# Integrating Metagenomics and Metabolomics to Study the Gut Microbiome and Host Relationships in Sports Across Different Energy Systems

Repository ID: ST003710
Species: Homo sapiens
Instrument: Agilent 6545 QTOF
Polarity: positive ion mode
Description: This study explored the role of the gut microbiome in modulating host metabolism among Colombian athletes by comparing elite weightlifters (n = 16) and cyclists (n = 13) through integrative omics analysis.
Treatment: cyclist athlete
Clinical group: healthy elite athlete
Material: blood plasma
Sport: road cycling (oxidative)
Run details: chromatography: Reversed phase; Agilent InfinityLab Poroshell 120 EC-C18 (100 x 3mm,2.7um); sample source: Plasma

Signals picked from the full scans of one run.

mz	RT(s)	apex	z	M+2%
311.313	768	1.3e3	-	-
57.070	768	1.3e3	-	-
460.294	768	1.3e3	-	-
437.347	769	6.9e3	1	-
536.372	769	6.6e3	1	-
363.311	769	5.5e3	1	-
385.294	769	5.4e3	1	-
311.295	769	4.6e3	-	-
305.270	769	4.3e3	-	-
449.808	769	3.6e3	2	-
503.206	769	3.3e3	-	-
161.096	769	2.6e3	-	-
195.122	769	2.6e3	-	-
151.096	769	1.9e3	-	-
133.102	769	1.4e3	-	-
898.612	770	3.7e3	1	-
458.323	770	3.7e3	2	-
496.377	770	3.2e3	-	-
482.367	770	2.3e3	-	-
355.284	770	1.8e3	-	-
71.086	770	1.6e3	-	-
89.060	771	3.0e3	-	-
366.323	771	1.7e3	-	-
427.390	772	2.8e3	-	-
279.094	772	1.5e3	-	-
416.368	772	1.5e3	-	-
881.498	772	1.3e3	-	-
494.360	773	2.9e3	-	-
427.796	773	2.2e3	-	-
228.233	773	2.2e3	-	-
177.112	773	1.8e3	-	-
885.501	773	1.3e3	-	-
728.444	774	1.5e3	-	-
551.396	774	1.5e3	-	-
230.247	774	1.4e3	-	-
824.554	774	1.4e3	-	-
536.166	774	1.3e3	-	-
646.279	775	8.4e3	1	21
104.107	775	7.7e3	-	-
506.361	775	6.6e3	-	-
606.286	775	2.8e3	-	-
662.253	775	2.4e3	1	-
869.373	775	2.1e3	-	-
833.350	775	1.7e3	-	-
616.267	775	1.7e3	-	-
756.598	775	1.4e3	-	-
608.324	775	1.4e3	-	-
623.291	776	5.8e3	1	-
626.297	776	5.1e3	1	34
487.280	776	3.1e3	-	-
846.537	776	2.3e3	1	-
240.100	776	2.2e3	-	-
613.262	776	2.2e3	-	-
607.290	776	2.2e3	-	-
566.341	776	2.1e3	-	-
552.330	776	2.0e3	-	-
619.294	776	1.8e3	-	-
114.092	776	1.4e3	-	-
259.169	777	2.7e3	-	-
395.241	778	2.4e3	-	-
167.994	778	2.1e3	-	-
429.319	779	7.1e3	1	-
424.365	779	4.8e3	1	-
407.337	779	3.7e3	1	-
705.478	779	1.6e3	-	-
547.232	779	1.6e3	-	-
502.330	779	1.4e3	-	-
298.365	779	1.4e3	-	-
888.521	779	1.3e3	-	-
224.128	780	4.0e3	-	-
531.258	780	3.7e3	-	-
102.954	780	1.5e3	-	-
336.327	780	1.3e3	-	-
661.453	781	2.2e3	1	38
95.086	781	1.4e3	-	-
503.334	781	1.3e3	-	-
288.254	781	1.3e3	-	-
312.363	782	8.5e3	1	-
886.508	782	1.3e3	-	-
232.170	783	4.8e3	-	-
107.049	783	3.1e3	-	-
617.426	783	2.8e3	1	-
311.164	783	2.1e3	-	-
121.040	784	1.7e3	-	-
463.342	784	1.4e3	-	-
883.496	784	1.4e3	-	-
573.402	785	3.7e3	1	-
302.020	785	3.4e3	-	-
381.206	785	2.0e3	-	-
247.206	785	2.0e3	-	-
635.503	785	1.8e3	-	-
416.366	785	1.4e3	-	-
135.117	785	1.4e3	-	-
790.621	785	1.3e3	-	-
575.285	786	4.5e3	1	-
473.346	786	4.3e3	-	-
107.086	786	1.8e3	-	-
451.363	786	1.8e3	-	-
591.476	786	1.6e3	-	-
790.604	786	1.4e3	-	-
